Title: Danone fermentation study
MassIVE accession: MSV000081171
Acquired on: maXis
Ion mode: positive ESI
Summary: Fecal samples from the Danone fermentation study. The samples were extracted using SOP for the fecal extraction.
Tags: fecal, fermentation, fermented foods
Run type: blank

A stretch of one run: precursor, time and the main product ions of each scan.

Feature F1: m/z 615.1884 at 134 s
mz=301.0688; y=14
mz=337.0405; y=4
mz=337.1052; y=100
mz=338.1064; y=19
mz=339.1166; y=2

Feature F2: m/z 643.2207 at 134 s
mz=156.9344; y=4
mz=231.0148; y=5
mz=290.8630; y=4
mz=302.0748; y=4
mz=319.9935; y=6
mz=325.0620; y=6
mz=325.1718; y=8
mz=348.9434; y=4
mz=358.9891; y=6
mz=365.1345; y=100
mz=366.1432; y=30
mz=367.1365; y=11
mz=391.0547; y=5
mz=400.4047; y=5
mz=421.8343; y=5
mz=444.9271; y=5
mz=486.4984; y=5
mz=486.8896; y=5
mz=487.0974; y=4
mz=491.6877; y=5
mz=497.0109; y=5
mz=550.7740; y=5
mz=565.1069; y=4
mz=583.2778; y=6
mz=592.0152; y=5
mz=631.1584; y=4
mz=633.6735; y=4
mz=640.1319; y=6

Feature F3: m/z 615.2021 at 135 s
mz=88.9356; y=4
mz=149.0624; y=4
mz=210.8592; y=3
mz=215.0241; y=4
mz=244.9316; y=2
mz=256.1508; y=4
mz=261.1096; y=3
mz=301.0706; y=17
mz=337.1023; y=100
mz=338.1069; y=23
mz=338.2904; y=3
mz=359.0684; y=4
mz=371.0600; y=3
mz=399.1080; y=4
mz=404.4167; y=3
mz=409.0436; y=3
mz=415.0595; y=3
mz=439.7776; y=3
mz=451.0290; y=3
mz=500.9602; y=6
mz=502.1369; y=3
mz=504.7638; y=3
mz=522.0120; y=4
mz=532.4666; y=3
mz=548.8810; y=3
mz=577.1776; y=3
mz=612.2211; y=4
mz=612.9967; y=3

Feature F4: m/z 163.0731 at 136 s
mz=83.0463; y=10
mz=105.0352; y=58
mz=117.9824; y=10
mz=128.9473; y=6
mz=138.0434; y=11
mz=145.0142; y=7
mz=163.0747; y=100

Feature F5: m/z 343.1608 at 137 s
mz=105.0331; y=27
mz=123.0850; y=2
mz=129.9586; y=4
mz=135.0422; y=3
mz=137.9777; y=3
mz=147.1248; y=2
mz=151.9742; y=2
mz=163.0452; y=5
mz=163.0746; y=100
mz=164.0378; y=2
mz=164.0794; y=20
mz=169.0925; y=2
mz=191.1415; y=2
mz=195.0115; y=2
mz=197.1270; y=2
mz=206.0179; y=2
mz=206.8829; y=2
mz=239.9181; y=2
mz=246.9064; y=2
mz=260.1711; y=2
mz=267.9844; y=2
mz=280.9417; y=3
mz=284.9736; y=2
mz=285.8466; y=3
mz=298.1624; y=2
mz=299.0425; y=3
mz=312.9491; y=3

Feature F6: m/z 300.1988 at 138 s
mz=81.0658; y=7
mz=84.9568; y=6
mz=105.0366; y=23
mz=110.1070; y=8
mz=123.1154; y=15
mz=139.0714; y=8
mz=142.8406; y=9
mz=158.0695; y=8
mz=159.0048; y=8
mz=159.0687; y=7
mz=183.1363; y=12
mz=184.1326; y=9
mz=193.1390; y=54
mz=194.1432; y=9
mz=197.0215; y=7
mz=206.1040; y=8
mz=207.0196; y=11
mz=216.1223; y=12
mz=217.1218; y=9
mz=230.1316; y=6
mz=245.1457; y=22
mz=250.0047; y=11
mz=250.1541; y=26
mz=258.9560; y=8
mz=265.1004; y=8
mz=275.9176; y=8
mz=285.1768; y=6
mz=300.2003; y=100

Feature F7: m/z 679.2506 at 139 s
mz=163.0748; y=2
mz=235.0824; y=2
mz=246.8552; y=3
mz=265.0269; y=2
mz=337.1018; y=65
mz=338.1048; y=9
mz=340.1122; y=3
mz=364.3169; y=2
mz=365.1005; y=8
mz=365.1353; y=100
mz=365.3122; y=2
mz=366.1405; y=24
mz=367.1340; y=4
mz=424.9309; y=2
mz=433.9531; y=2
mz=469.0110; y=3
mz=502.4887; y=2
mz=558.3862; y=3

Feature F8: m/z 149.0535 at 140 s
mz=77.0376; y=9
mz=88.9514; y=5
mz=99.0048; y=13
mz=105.0337; y=100
mz=106.0365; y=6
mz=121.0337; y=8
mz=130.0060; y=5

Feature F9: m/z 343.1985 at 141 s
mz=95.0467; y=2
mz=105.0322; y=24
mz=123.1166; y=4
mz=149.0597; y=5
mz=150.9776; y=2
mz=163.0383; y=2
mz=163.0754; y=100
mz=164.0788; y=11
mz=202.1116; y=5
mz=202.1544; y=2
mz=238.9977; y=3
mz=243.1457; y=5
mz=252.0101; y=2
mz=270.9239; y=2
mz=341.1560; y=2
mz=343.1973; y=12

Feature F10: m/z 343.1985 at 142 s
mz=105.0333; y=34
mz=106.0356; y=3
mz=115.0051; y=3
mz=145.0479; y=2
mz=149.0589; y=3
mz=150.0651; y=3
mz=157.8103; y=5
mz=163.0756; y=100
mz=164.0799; y=18
mz=180.9794; y=2
mz=198.0928; y=3
mz=202.1084; y=11
mz=222.9398; y=3
mz=226.9143; y=2
mz=228.1486; y=3
mz=240.0977; y=4
mz=243.1393; y=3
mz=267.8960; y=3
mz=283.0450; y=4
mz=293.0489; y=3
mz=332.9547; y=3

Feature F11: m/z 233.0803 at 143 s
mz=77.0333; y=5
mz=105.0327; y=19
mz=106.0341; y=3
mz=119.0583; y=5
mz=160.9788; y=3
mz=161.0137; y=3
mz=191.9425; y=3
mz=197.0132; y=11
mz=202.0184; y=6
mz=209.0632; y=10
mz=215.0217; y=9
mz=233.0776; y=100

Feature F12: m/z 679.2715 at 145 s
mz=260.9298; y=2
mz=328.8699; y=2
mz=337.1034; y=45
mz=338.1085; y=11
mz=365.0795; y=3
mz=365.1346; y=100
mz=366.1414; y=28
mz=399.0766; y=2
mz=471.6613; y=3
mz=524.9923; y=2
mz=527.2250; y=2
mz=537.9208; y=3
